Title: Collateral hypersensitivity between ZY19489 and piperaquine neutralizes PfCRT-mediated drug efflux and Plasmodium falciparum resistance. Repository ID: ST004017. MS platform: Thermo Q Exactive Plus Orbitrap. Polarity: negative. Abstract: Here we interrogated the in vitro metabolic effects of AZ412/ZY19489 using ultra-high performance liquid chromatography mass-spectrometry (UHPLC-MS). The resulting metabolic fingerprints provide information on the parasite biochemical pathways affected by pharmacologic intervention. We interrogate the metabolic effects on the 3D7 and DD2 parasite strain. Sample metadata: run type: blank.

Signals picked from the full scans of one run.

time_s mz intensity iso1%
1230 410.311 5.9e4 -
1230 276.161 5.4e4 -
1230 437.339 2.9e5 25
1230 305.176 1.8e5 -
1230 277.181 1.4e5 -
1230 474.263 1.1e5 -
1230 407.269 9.6e4 -
1230 410.303 9.4e4 -
1230 346.224 7.7e4 -
1230 312.255 7.7e4 -
1230 417.290 6.9e4 -
1230 392.282 5.8e4 -
1230 359.292 5.8e4 -
1231 473.396 9.5e4 -
1231 444.389 6.5e4 -
1231 398.255 2.5e5 -
1231 400.271 9.2e4 -
1231 415.261 7.2e4 -
1232 416.302 1.8e5 -
1232 335.243 1.4e5 -
1232 554.455 1.3e5 -
1232 401.281 1.1e5 -
1232 398.275 1.1e5 -
1232 436.319 1.0e5 -
1232 466.318 8.1e4 -
1232 486.428 7.0e4 -
1232 416.245 6.6e4 -
1232 433.248 6.5e4 -
1232 320.182 5.7e4 -
1233 445.321 1.3e5 -
1233 257.166 9.3e4 -
1233 525.428 9.2e4 -
1233 444.309 8.4e4 -
1233 544.470 7.3e4 -
1233 295.203 7.2e4 -
1233 428.266 6.8e4 -
1233 619.437 6.4e4 -
1233 321.227 6.2e4 -
1233 437.267 5.5e4 -
1233 307.159 5.0e5 -
1233 262.182 4.6e5 15
1233 466.366 3.1e5 25
1233 422.292 3.1e5 25
1233 333.232 2.0e5 -
1233 408.259 1.5e5 -
1233 495.454 1.4e5 -
1233 297.255 1.4e5 -
1233 407.263 8.6e4 -
1233 381.313 7.2e4 -
1233 393.248 7.1e4 -
1233 335.229 6.7e4 -
1233 454.329 6.2e4 -
1234 385.272 4.3e5 15
1234 375.243 3.4e5 -
1234 694.958 8.7e4 -
1234 460.291 6.2e4 -
1234 420.276 4.0e5 26
1234 339.266 2.4e5 22
1234 417.298 1.2e5 -
1234 457.329 1.2e5 -
1234 377.240 1.1e5 -
1234 470.405 9.3e4 -
1234 324.255 9.2e4 -
1234 497.360 5.6e4 -
1234 466.282 5.5e4 -
1234 284.187 5.4e4 -
1234 487.376 5.4e4 -
1235 298.239 2.2e5 -
1235 441.290 1.3e5 -
1235 364.261 1.1e5 -
1235 458.269 9.6e4 -
1235 372.232 8.0e4 -
1235 360.255 7.8e4 -
1235 442.293 6.9e4 -
1235 531.345 6.8e4 -
1235 558.486 6.1e4 -
1235 271.192 5.8e4 -
1236 336.255 3.6e5 20
1236 384.276 1.7e5 -
1236 482.313 1.2e5 -
1236 315.255 1.1e5 -
1236 414.334 1.1e5 -
1236 468.309 7.2e4 -
1236 315.229 6.1e4 -
1236 353.253 5.8e4 -
1236 363.230 5.5e4 -
1236 523.339 5.4e4 -
1236 469.402 3.1e5 -
1236 422.340 2.8e5 33
1236 335.211 2.7e5 -
1236 406.280 1.1e5 -
1236 508.412 9.8e4 -
1236 269.224 8.0e4 -
1236 337.209 7.8e4 -
1236 510.428 6.2e4 -
1236 482.397 6.2e4 -
1236 434.303 6.0e4 -
1236 386.235 5.9e4 -
1236 302.198 5.5e4 -
1236 388.227 5.3e4 -
